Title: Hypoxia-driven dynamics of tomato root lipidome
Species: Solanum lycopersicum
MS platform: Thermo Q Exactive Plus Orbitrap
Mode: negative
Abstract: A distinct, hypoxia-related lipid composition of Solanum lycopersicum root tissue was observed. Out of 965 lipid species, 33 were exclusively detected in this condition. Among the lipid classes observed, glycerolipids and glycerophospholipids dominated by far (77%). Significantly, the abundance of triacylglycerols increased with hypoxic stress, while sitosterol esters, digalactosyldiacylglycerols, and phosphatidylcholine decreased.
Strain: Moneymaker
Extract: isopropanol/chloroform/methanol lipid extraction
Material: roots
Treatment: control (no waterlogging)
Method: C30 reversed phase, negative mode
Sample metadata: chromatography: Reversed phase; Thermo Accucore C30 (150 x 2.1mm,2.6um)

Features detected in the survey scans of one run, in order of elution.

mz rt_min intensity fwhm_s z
113.9248 14.38 2.2e5 17 -
112.9801 14.38 1.5e5 10 -
112.9456 14.42 1.6e5 9 -
754.5396 14.42 3.4e5 10 1
761.5340 14.42 1.5e5 12 1
190.9275 14.42 6.5e4 123 -
112.9802 14.43 1.6e5 11 -
799.5581 14.44 4.8e5 11 1
117.9350 14.45 3.1e5 8 -
867.5454 14.45 9.2e4 9 1
523.3560 14.47 6.6e4 10 1
142.9278 14.47 2.1e5 13 -
411.3844 14.47 2.0e5 10 -
112.9461 14.48 1.6e5 5 -
842.5920 14.49 1.2e5 15 -
158.9899 14.49 1.1e5 13 -
112.9446 14.50 1.4e5 3 -
715.3365 14.51 7.1e4 11 1
843.5953 14.52 7.2e4 13 -
601.3435 14.53 2.1e5 11 1
248.9603 14.54 2.1e5 24 -
112.9456 14.54 1.5e5 3 -
128.0340 14.55 5.8e4 20 -
116.9196 14.60 4.1e5 4 -
112.9805 14.60 1.5e5 13 -
112.9895 14.60 7.3e4 77 -
963.6263 14.61 2.4e5 14 1
825.5739 14.61 1.7e5 14 1
112.9806 14.63 1.5e5 7 -
112.9801 14.65 1.7e5 7 -
149.9357 14.67 4.0e5 40 -
100.9245 14.67 1.8e5 9 -
587.4682 14.67 1.5e5 13 1
158.9898 14.67 1.1e5 47 -
180.9724 14.67 8.4e4 74 -
117.9273 14.69 3.8e5 19 -
206.9721 14.69 6.6e4 47 -
117.9177 14.70 1.6e5 6 -
100.9245 14.72 2.1e5 3 1
114.9327 14.72 1.6e5 56 -
112.9447 14.74 1.7e5 12 -
547.3617 14.75 4.2e5 13 1
800.5449 14.75 5.7e4 9 -
112.9464 14.76 1.3e5 2 -
117.9177 14.77 1.7e5 3 -
342.8550 14.78 9.2e4 28 -
299.9191 14.80 5.9e4 27 -
112.9449 14.81 1.6e5 4 -
173.9253 14.82 2.0e5 57 -
989.6420 14.82 1.6e5 12 1
162.8924 14.82 6.9e4 27 -
593.3516 14.83 6.2e4 16 -
117.9177 14.84 2.4e5 5 -
113.0229 14.84 2.0e5 6 -
112.9802 14.84 1.6e5 21 -
812.5451 14.85 3.3e5 10 1
114.9327 14.87 2.5e5 11 -
131.9144 14.87 2.3e5 24 -
130.9277 14.87 1.5e5 21 -
221.8783 14.87 8.3e4 22 -
156.9800 14.88 3.3e5 22 -
133.9223 14.88 3.1e5 18 -
100.9245 14.88 2.6e5 12 -
219.8781 14.88 1.4e5 21 -
224.8798 14.88 9.0e4 21 -
261.9141 14.88 7.1e4 30 -
118.9351 14.88 7.0e4 19 -
259.9007 14.88 6.5e4 9 -
271.0161 14.88 6.4e4 27 -
119.9230 14.88 5.8e4 20 -
118.9228 14.90 4.7e5 14 -
142.9278 14.90 4.1e5 21 -
113.9248 14.90 3.7e5 16 -
258.9008 14.90 3.0e5 10 -
134.8934 14.90 1.8e5 10 -
112.9809 14.90 1.4e5 8 -
213.9101 14.90 1.1e5 16 1
190.9204 14.90 1.1e5 27 -
303.8985 14.91 1.8e5 15 1
113.0233 14.91 1.6e5 5 -
190.8875 14.91 6.3e4 19 -
160.9728 14.92 2.0e5 23 -
220.8770 14.92 1.4e5 22 -
200.8582 14.92 1.1e5 10 -
160.9173 14.92 1.1e5 11 -
159.8929 14.92 6.6e4 25 -
101.9323 14.93 2.2e5 23 -
749.5339 14.93 1.4e5 9 1
199.8504 14.93 1.2e5 11 -
146.9265 14.93 9.9e4 20 -
101.9227 14.93 7.3e4 22 -
210.9159 14.93 7.2e4 20 -
117.9177 14.94 2.0e5 6 -
222.8777 14.94 1.9e5 24 -
160.9344 14.94 6.6e4 18 -
100.9245 14.96 2.3e5 6 -
101.9400 14.96 1.2e5 28 -
218.8774 14.96 9.6e4 22 -
113.0235 14.97 1.4e5 1 -
112.9800 14.98 1.5e5 6 -
145.0495 14.99 1.7e5 30 -
112.9459 14.99 1.7e5 6 -
117.9350 15.01 3.1e5 8 -
113.0231 15.03 1.9e5 3 -
754.5393 15.03 7.7e4 15 -
116.9195 15.03 4.4e5 3 -
112.9444 15.03 1.3e5 3 -
145.0495 15.05 1.6e5 7 -
792.5765 15.05 1.2e5 12 1
112.9805 15.06 1.5e5 6 -
116.9195 15.08 4.0e5 5 -
742.5396 15.11 3.4e5 18 -
112.9801 15.11 1.3e5 7 -
833.6010 15.11 7.8e4 14 -
870.6233 15.11 6.2e4 15 1
743.5430 15.13 1.8e5 17 1
113.0230 15.13 1.5e5 8 -
856.6076 15.18 1.6e5 15 1
112.9802 15.20 1.4e5 8 -
813.5749 15.20 1.2e5 12 -
814.5606 15.20 8.1e4 16 1
649.5139 15.20 8.5e4 13 1
652.5135 15.20 6.9e4 13 1
989.6419 15.21 2.0e5 12 1
112.9463 15.21 1.2e5 4 -
113.0226 15.24 1.8e5 5 -
581.5265 15.24 9.8e4 10 1
146.9223 15.29 1.2e5 35 -
112.9449 15.31 1.4e5 4 -
863.5657 15.31 6.7e4 9 1
112.9804 15.32 1.6e5 12 -
103.0386 15.32 1.1e5 239 -
623.5048 15.32 8.3e4 8 1
261.9142 15.35 9.5e4 20 -
248.9603 15.36 4.7e5 12 1
342.8550 15.36 1.5e5 19 -
977.6417 15.36 6.9e4 12 1
705.5124 15.36 6.3e4 7 1
147.9200 15.37 9.3e4 98 -
197.9624 15.37 9.2e4 14 -
112.9449 15.38 1.4e5 3 -
341.8573 15.38 1.2e5 19 -
117.9350 15.40 5.1e5 12 -
294.9503 15.40 6.1e4 14 -
113.0229 15.41 1.9e5 4 -
134.8936 15.45 2.4e5 4 -
112.9803 15.45 1.5e5 12 -
258.9007 15.48 4.9e5 11 -
113.0233 15.48 1.8e5 5 -
112.9463 15.48 1.3e5 6 -
136.8904 15.48 1.1e5 14 -
200.8582 15.48 1.8e5 13 -
130.9277 15.48 1.5e5 17 -
259.9006 15.48 1.1e5 9 -
113.9248 15.49 3.4e5 21 -
845.6104 15.51 5.7e4 13 -
142.9278 15.51 3.5e5 21 -
117.9177 15.53 2.1e5 19 -
112.9801 15.54 1.7e5 7 -
112.9452 15.54 1.7e5 9 -
844.6073 15.54 1.2e5 11 -
119.9230 15.54 5.8e4 3 -
699.4973 15.54 6.2e4 20 -
100.9245 15.55 2.4e5 31 -
114.9327 15.55 2.2e5 29 -
158.9897 15.55 1.1e5 31 -
814.6055 15.56 6.6e4 10 1
145.0495 15.57 1.7e5 39 -
113.0238 15.60 1.2e5 3 -
956.6752 15.62 1.9e5 12 1
749.5340 15.62 1.5e5 13 1
113.0238 15.67 1.3e5 3 -
142.9278 15.69 2.9e5 5 -
112.9452 15.69 1.6e5 10 -
113.0226 15.73 2.0e5 4 -
768.5552 15.73 2.5e5 13 1
112.9805 15.73 1.5e5 7 -
113.9875 15.74 5.0e5 3 -
112.9802 15.78 1.5e5 8 -
113.9875 15.79 4.7e5 6 -
131.9144 15.80 2.1e5 35 -
113.9248 15.81 3.7e5 16 -
117.9177 15.83 2.5e5 7 -
133.9223 15.84 3.7e5 41 -
100.9245 15.84 2.9e5 7 -
137.0232 15.84 7.7e4 389 -
114.9327 15.85 2.8e5 10 -
103.0386 15.85 1.1e5 27 -
115.9152 15.85 6.3e4 7 -
730.5397 15.87 4.8e5 10 1
113.9875 15.88 4.5e5 7 -
112.9459 15.90 1.3e5 5 -
732.5465 15.90 6.2e4 8 -
112.9804 15.90 1.4e5 10 -
113.0226 15.92 1.8e5 3 -
158.9897 15.92 9.1e4 5 -
100.9245 15.93 3.0e5 5 -
117.9177 15.93 2.7e5 9 -
844.6075 15.93 1.8e5 12 1
112.9803 15.93 1.5e5 11 -
